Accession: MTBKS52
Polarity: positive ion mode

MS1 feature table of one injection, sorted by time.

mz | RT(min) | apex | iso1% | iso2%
293.209 | 9.72 | 5.7e1 | - | -
112.518 | 9.72 | 1.7e1 | - | -
171.990 | 9.73 | 1.5e1 | - | -
241.884 | 9.78 | 3.6e1 | - | -
243.885 | 9.82 | 1.8e1 | - | -
186.958 | 9.83 | 5.8e1 | - | -
182.982 | 9.83 | 4.1e1 | - | -
293.210 | 9.88 | 2.6e1 | - | -
186.962 | 9.89 | 5.2e1 | - | -
169.976 | 9.89 | 2.0e1 | - | -
145.941 | 9.91 | 2.2e1 | - | -
130.968 | 9.93 | 5.3e1 | - | -
139.976 | 9.94 | 3.8e1 | - | -
201.005 | 9.94 | 2.8e1 | - | -
100.508 | 9.94 | 4.5e1 | - | -
184.985 | 9.95 | 2.9e1 | - | -
143.961 | 9.95 | 2.6e1 | - | -
186.963 | 9.99 | 4.7e1 | - | -
128.952 | 10.02 | 6.3e1 | - | -
182.980 | 10.02 | 4.7e1 | - | -
201.009 | 10.05 | 2.7e1 | - | -
169.982 | 10.05 | 1.9e1 | - | -
100.015 | 10.05 | 1.5e1 | - | -
112.516 | 10.05 | 2.3e1 | - | -
113.015 | 10.05 | 1.7e1 | - | -
446.255 | 10.09 | 5.5e1 | - | -
416.221 | 10.09 | 3.8e1 | - | -
143.962 | 10.09 | 2.6e1 | - | -
186.960 | 10.11 | 5.8e1 | - | -
130.965 | 10.11 | 5.4e1 | - | -
241.885 | 10.11 | 4.1e1 | - | -
318.303 | 10.12 | 4.8e1 | - | -
184.986 | 10.15 | 4.0e1 | - | -
154.997 | 10.16 | 3.2e1 | - | -
112.518 | 10.16 | 2.2e1 | - | -
346.292 | 10.17 | 4.8e1 | - | -
186.956 | 10.18 | 5.0e1 | - | -
143.959 | 10.19 | 2.2e1 | - | -
159.965 | 10.19 | 2.2e1 | - | -
130.969 | 10.20 | 4.5e1 | - | -
111.520 | 10.20 | 3.1e1 | - | -
140.992 | 10.22 | 1.7e1 | - | -
1032.537 | 10.22 | 4.6e1 | - | -
139.988 | 10.22 | 4.5e1 | - | -
111.982 | 10.22 | 2.4e1 | - | -
253.048 | 10.22 | 2.2e1 | - | -
487.239 | 10.22 | 1.7e1 | - | -
128.954 | 10.23 | 5.4e1 | - | -
112.515 | 10.24 | 2.0e1 | - | -
516.307 | 10.25 | 1.7e1 | - | -
1033.511 | 10.26 | 2.3e1 | - | -
135.118 | 10.27 | 3.6e1 | - | -
182.974 | 10.27 | 3.6e1 | - | -
337.236 | 10.28 | 5.7e1 | - | -
191.183 | 10.28 | 3.6e1 | - | -
143.961 | 10.28 | 2.5e1 | - | -
346.298 | 10.29 | 6.7e1 | - | -
415.207 | 10.29 | 3.1e1 | - | -
569.242 | 10.31 | 7.5e1 | - | -
571.244 | 10.31 | 6.9e1 | - | -
731.783 | 10.32 | 4.9e1 | 73 | -
779.294 | 10.32 | 3.2e1 | - | -
1069.478 | 10.32 | 2.6e1 | - | -
1335.741 | 10.32 | 2.6e1 | - | -
286.121 | 10.32 | 2.4e1 | - | -
812.212 | 10.32 | 2.0e1 | - | -
1406.655 | 10.33 | 6.9e1 | 93 | 72
1045.505 | 10.33 | 6.8e1 | - | -
1381.702 | 10.33 | 6.4e1 | - | -
336.264 | 10.33 | 6.3e1 | - | -
703.836 | 10.33 | 5.4e1 | - | -
1371.761 | 10.33 | 5.0e1 | - | -
1383.184 | 10.33 | 3.6e1 | - | -
1354.741 | 10.33 | 3.2e1 | - | -
615.298 | 10.33 | 3.1e1 | - | -
1070.458 | 10.33 | 3.0e1 | - | -
772.282 | 10.33 | 2.8e1 | - | -
365.650 | 10.33 | 2.8e1 | - | -
673.297 | 10.33 | 1.9e1 | - | -
370.157 | 10.33 | 1.8e1 | - | -
813.202 | 10.33 | 1.8e1 | - | -
243.209 | 10.33 | 7.7e1 | 27 | -
571.238 | 10.33 | 7.3e1 | - | -
568.228 | 10.33 | 6.3e1 | - | -
678.377 | 10.33 | 6.3e1 | - | -
285.118 | 10.33 | 4.1e1 | 40 | -
406.183 | 10.33 | 4.0e1 | - | -
741.277 | 10.33 | 3.8e1 | - | -
1372.787 | 10.33 | 2.6e1 | - | -
821.417 | 10.33 | 2.4e1 | - | -
309.213 | 10.33 | 2.4e1 | - | -
407.178 | 10.33 | 1.8e1 | - | -
564.223 | 10.33 | 1.6e1 | - | -
662.345 | 10.33 | 1.5e1 | - | -
572.230 | 10.34 | 3.1e1 | - | -
756.408 | 10.34 | 2.1e1 | - | -
229.138 | 10.34 | 1.8e1 | - | -
139.990 | 10.35 | 2.8e1 | - | -
102.090 | 10.35 | 1.6e1 | - | -
182.983 | 10.36 | 4.1e1 | - | -
112.961 | 10.37 | 1.6e1 | - | -
111.518 | 10.38 | 2.6e1 | - | -
128.950 | 10.38 | 5.5e1 | - | -
110.018 | 10.39 | 5.9e1 | - | -
140.995 | 10.39 | 1.7e1 | - | -
139.987 | 10.40 | 5.1e1 | - | -
143.959 | 10.40 | 3.0e1 | - | -
111.521 | 10.40 | 2.8e1 | - | -
243.882 | 10.40 | 1.8e1 | - | -
169.981 | 10.40 | 1.8e1 | - | -
115.963 | 10.41 | 3.8e1 | - | -
241.883 | 10.41 | 3.5e1 | - | -
184.984 | 10.42 | 3.4e1 | - | -
432.218 | 10.44 | 1.6e1 | - | -
169.976 | 10.47 | 1.8e1 | - | -
516.307 | 10.48 | 3.1e1 | - | -
286.623 | 10.49 | 4.3e1 | - | -
412.205 | 10.49 | 3.4e1 | - | -
545.283 | 10.49 | 2.9e1 | - | -
201.009 | 10.49 | 2.2e1 | - | -
102.094 | 10.49 | 1.6e1 | - | -
452.243 | 10.49 | 6.6e1 | - | -
287.622 | 10.49 | 4.2e1 | - | -
184.983 | 10.49 | 3.0e1 | - | -
115.968 | 10.49 | 2.7e1 | - | -
277.616 | 10.49 | 2.3e1 | - | -
112.963 | 10.49 | 1.8e1 | - | -
500.298 | 10.49 | 1.6e1 | - | -
154.991 | 10.50 | 4.7e1 | - | -
617.235 | 10.50 | 4.6e1 | - | -
240.101 | 10.50 | 4.6e1 | - | -
128.950 | 10.52 | 4.8e1 | - | -
143.960 | 10.53 | 4.3e1 | - | -
112.516 | 10.53 | 1.7e1 | - | -
154.997 | 10.54 | 3.7e1 | - | -
130.967 | 10.55 | 4.5e1 | - | -
111.518 | 10.55 | 3.2e1 | - | -
113.012 | 10.55 | 1.6e1 | - | -
480.308 | 10.56 | 2.5e1 | - | -
571.240 | 10.58 | 5.4e1 | - | -
742.294 | 10.58 | 2.1e1 | - | -
111.981 | 10.58 | 2.1e1 | - | -
660.372 | 10.59 | 5.7e1 | - | -
1406.629 | 10.59 | 5.3e1 | 137 | -
715.323 | 10.59 | 5.2e1 | 62 | -
772.287 | 10.59 | 3.9e1 | 52 | -
1409.659 | 10.59 | 3.0e1 | - | -
764.435 | 10.59 | 2.8e1 | - | -
736.283 | 10.59 | 2.2e1 | - | -
287.119 | 10.59 | 2.0e1 | - | -
668.334 | 10.59 | 2.0e1 | - | -
1370.764 | 10.60 | 6.6e1 | - | -
709.406 | 10.60 | 6.3e1 | - | -
715.332 | 10.60 | 5.4e1 | 59 | -
678.380 | 10.60 | 4.6e1 | - | -
568.231 | 10.60 | 3.6e1 | - | -
366.652 | 10.60 | 3.3e1 | - | -
1068.981 | 10.60 | 2.8e1 | - | -
735.283 | 10.60 | 2.4e1 | - | -
661.383 | 10.60 | 2.4e1 | - | -
1068.462 | 10.60 | 1.8e1 | - | -
813.209 | 10.60 | 1.7e1 | - | -
879.207 | 10.60 | 1.5e1 | - | -
1375.716 | 10.60 | 8.0e1 | - | -
1382.210 | 10.60 | 7.2e1 | - | -
728.293 | 10.60 | 5.9e1 | - | -
730.784 | 10.60 | 5.6e1 | - | -
309.208 | 10.60 | 4.5e1 | - | -
1042.007 | 10.60 | 3.5e1 | - | -
779.287 | 10.60 | 3.3e1 | - | -
1070.959 | 10.60 | 3.2e1 | - | -
741.284 | 10.60 | 2.9e1 | - | -
673.302 | 10.60 | 2.6e1 | - | -
369.137 | 10.60 | 2.4e1 | - | -
1410.680 | 10.60 | 2.2e1 | - | -
1272.651 | 10.60 | 2.1e1 | - | -
471.077 | 10.61 | 3.0e1 | - | -
1325.578 | 10.61 | 1.9e1 | - | -
577.282 | 10.63 | 6.3e1 | 39 | -
111.985 | 10.63 | 1.9e1 | - | -
577.269 | 10.64 | 5.8e1 | - | -
326.108 | 10.64 | 1.7e1 | - | -
243.885 | 10.65 | 1.6e1 | - | -
100.013 | 10.65 | 1.6e1 | - | -
201.004 | 10.66 | 1.9e1 | - | -
575.201 | 10.68 | 1.9e1 | - | -
450.224 | 10.68 | 1.6e1 | - | -
113.014 | 10.69 | 1.9e1 | - | -
145.954 | 10.69 | 1.6e1 | - | -
111.982 | 10.71 | 2.2e1 | - | -
215.177 | 10.71 | 2.7e1 | - | -
412.207 | 10.72 | 3.3e1 | - | -
140.993 | 10.72 | 2.4e1 | - | -
492.268 | 10.73 | 8.2e1 | 36 | -
452.243 | 10.73 | 6.4e1 | 19 | -
546.787 | 10.73 | 1.5e1 | - | -
286.622 | 10.74 | 4.7e1 | - | -
617.247 | 10.74 | 4.5e1 | - | -
353.269 | 10.74 | 2.7e1 | - | -
286.118 | 10.74 | 2.2e1 | - | -
